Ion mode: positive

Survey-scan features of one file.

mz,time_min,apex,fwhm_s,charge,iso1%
743.201,3.40,1.2e1,5,-,-
145.932,3.41,1.2e1,5,-,-
259.114,3.42,1.3e1,2,-,-
110.018,3.43,1.1e1,7,-,-
154.992,3.43,9.3e0,5,-,-
693.072,3.48,1.3e1,2,-,-
111.021,3.50,2.4e1,4,-,-
374.222,3.52,1.4e1,3,-,-
145.929,3.53,1.1e1,5,-,-
112.017,3.53,1.1e1,3,-,-
115.968,3.54,1.0e1,4,-,-
156.971,3.54,9.9e0,12,-,-
379.063,3.55,1.4e1,2,-,-
334.037,3.56,4.2e1,3,-,-
743.207,3.56,2.7e1,3,-,-
169.979,3.57,1.2e1,5,-,-
111.986,3.58,1.3e1,4,-,-
117.960,3.58,1.0e1,6,-,-
635.075,3.60,3.8e1,3,-,-
680.063,3.60,3.2e1,3,-,-
608.102,3.61,5.6e1,2,1,42
607.602,3.61,4.4e1,3,-,-
693.084,3.61,3.7e1,2,-,-
597.153,3.61,2.6e1,4,-,-
582.972,3.61,2.4e1,4,-,-
1184.277,3.61,2.1e1,3,-,-
584.987,3.61,2.0e1,2,-,-
634.552,3.61,1.7e1,2,-,-
344.228,3.61,1.1e1,3,-,-
579.130,3.62,5.4e1,3,-,-
564.152,3.62,2.4e1,5,-,-
437.169,3.62,2.0e1,7,-,-
595.145,3.63,1.2e1,5,-,-
177.055,3.66,4.5e1,4,-,-
727.209,3.67,3.5e1,3,-,-
565.167,3.67,2.2e1,5,-,-
444.214,3.67,1.6e1,3,-,-
112.018,3.67,1.2e1,2,-,-
191.146,3.68,1.8e1,3,-,-
145.926,3.69,1.2e1,7,-,-
112.957,3.69,1.2e1,10,-,-
584.162,3.69,1.0e1,4,-,-
110.016,3.70,9.8e0,7,-,-
128.951,3.70,3.8e1,4,-,-
611.156,3.70,1.4e1,4,-,-
773.210,3.71,2.3e1,3,1,39
622.228,3.72,1.2e1,3,-,-
243.050,3.73,3.6e1,4,-,-
112.016,3.73,9.3e0,7,-,-
186.961,3.74,2.8e1,3,-,-
114.968,3.74,1.4e1,5,-,-
128.952,3.77,4.5e1,30,-,-
141.961,3.77,4.3e1,5,-,-
338.546,3.79,3.7e1,6,2,57
266.155,3.79,1.0e1,2,-,-
1794.365,3.80,3.4e1,3,-,-
599.117,3.80,1.5e1,7,-,-
293.114,3.81,4.1e1,2,-,-
675.085,3.81,2.2e1,4,-,-
461.107,3.81,2.2e1,3,-,-
607.100,3.81,1.8e1,2,-,-
1765.439,3.81,1.7e1,3,-,-
924.624,3.81,3.7e1,3,-,-
629.129,3.81,2.2e1,4,-,-
682.062,3.81,1.5e1,4,-,-
1186.257,3.81,1.1e1,4,-,-
406.161,3.82,5.3e1,8,-,-
318.036,3.82,2.0e1,4,-,-
634.556,3.82,1.8e1,6,-,-
408.172,3.85,4.5e1,3,-,-
171.994,3.86,1.0e1,6,-,-
619.105,3.86,2.4e1,4,-,-
186.958,3.86,1.8e1,6,-,-
1795.308,3.86,1.5e1,2,-,-
632.055,3.86,1.2e1,2,-,-
436.172,3.86,1.2e1,4,-,-
604.127,3.87,4.3e1,3,-,-
615.149,3.87,1.6e1,3,-,-
917.134,3.87,1.2e1,4,-,-
1167.271,3.88,3.2e1,2,-,-
115.965,3.88,1.2e1,13,-,-
1198.210,3.89,2.6e1,3,-,-
422.151,3.89,1.8e1,3,-,-
406.166,3.90,4.3e1,4,-,-
141.964,3.90,3.3e1,3,-,-
310.039,3.90,1.1e1,3,-,-
209.152,3.92,4.4e1,3,-,-
613.676,3.92,3.2e1,4,-,-
463.185,3.92,2.3e1,3,-,-
411.196,3.92,2.2e1,4,-,-
447.088,3.93,3.2e1,3,-,-
649.124,3.93,2.4e1,4,-,-
333.038,3.93,2.3e1,3,-,-
662.061,3.93,1.9e1,3,-,-
650.116,3.93,1.0e1,4,-,-
545.034,3.94,2.5e1,5,-,-
349.141,3.94,1.4e1,3,-,-
627.153,3.95,2.9e1,4,-,-
141.961,3.96,2.7e1,5,-,-
757.226,3.97,4.3e1,4,-,-
